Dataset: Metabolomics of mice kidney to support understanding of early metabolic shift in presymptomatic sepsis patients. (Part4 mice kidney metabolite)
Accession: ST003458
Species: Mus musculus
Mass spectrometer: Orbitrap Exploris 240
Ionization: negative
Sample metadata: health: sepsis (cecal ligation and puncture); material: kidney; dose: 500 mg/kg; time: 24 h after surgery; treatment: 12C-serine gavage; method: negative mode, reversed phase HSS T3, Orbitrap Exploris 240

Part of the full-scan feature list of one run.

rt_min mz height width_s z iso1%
12.99 201.859 2.9e5 3 - -
12.99 102.932 2.8e5 5 - -
12.99 158.939 1.9e5 3 - -
12.99 114.949 1.8e5 3 - -
12.99 198.864 1.4e5 5 - -
12.99 202.929 1.1e5 3 - -
12.99 116.921 1.0e5 3 - -
12.99 500.784 1.0e5 5 - -
12.99 490.111 7.6e4 7 - -
13.00 536.166 8.7e4 7 - -
13.00 487.170 7.3e4 7 - -
13.00 526.137 6.7e4 7 1 36
13.01 454.135 4.5e5 7 1 27
13.01 464.164 3.6e5 7 1 22
13.01 477.141 1.6e5 7 1 42
13.01 474.192 1.5e5 7 1 27
13.01 492.109 7.7e4 5 - -
13.18 100.936 6.6e4 3 - -
13.19 119.908 5.0e5 31 - -
13.36 132.923 1.6e5 3 - -
13.36 201.859 1.3e5 3 - -
13.47 223.902 1.3e5 43 - -
13.69 201.859 1.8e5 3 - -
13.69 198.864 6.7e4 17 - -
13.70 304.915 7.7e4 17 - -
13.76 307.893 6.5e4 6 - -
13.81 223.902 1.3e5 9 - -
13.88 304.909 7.0e4 7 - -
13.99 149.887 6.7e4 22 - -
14.06 201.859 3.4e5 3 - -
14.06 130.937 3.3e5 326 - -
14.06 114.949 1.1e5 6 - -
14.08 132.923 2.3e5 2 - -
14.08 223.902 1.4e5 18 - -
14.08 158.939 1.3e5 6 - -
14.11 199.851 5.0e5 3 - -
14.11 230.869 2.6e5 3 1 27
14.11 338.874 2.2e5 5 - -
14.11 307.893 1.8e5 3 - -
14.11 229.862 1.8e5 3 - -
14.11 500.785 1.6e5 3 - -
14.11 245.856 1.4e5 4 - -
14.11 237.824 7.9e4 11 - -
14.11 89.941 7.2e4 11 - -
14.17 119.908 4.6e5 22 - -
14.17 132.923 1.3e5 3 - -
14.21 223.901 1.2e5 8 - -
14.29 462.878 7.4e4 13 - -
14.41 446.103 6.7e4 16 - -
14.43 425.170 5.1e5 13 - -
14.43 115.921 4.1e5 11 - -
14.43 383.190 4.0e5 11 - -
14.43 428.187 1.1e5 7 - -
14.43 410.198 7.9e4 13 - -
14.44 402.163 2.7e5 13 1 30
14.44 450.184 1.3e5 13 - -
14.44 487.170 7.6e4 11 - -
14.44 452.182 6.4e4 9 - -
14.44 473.191 6.4e4 14 - -
14.45 460.213 1.8e5 14 - -
14.45 454.135 1.4e5 13 1 28
14.46 413.195 4.3e5 13 1 18
14.46 474.192 3.7e5 13 1 22
14.46 464.164 2.2e5 12 1 25
14.47 426.172 1.5e5 12 - -
14.47 444.106 9.1e4 14 - -
14.47 470.198 8.3e4 10 - -
14.48 384.194 1.2e5 10 - -
14.50 456.132 9.3e4 12 - -
14.57 223.902 1.2e5 32 - -
14.69 132.923 1.4e5 8 - -
14.71 561.865 1.1e5 4 - -
14.78 199.851 3.2e5 3 1 17
14.78 198.864 2.8e5 4 - -
14.78 230.869 1.6e5 3 1 25
14.78 307.893 1.4e5 4 - -
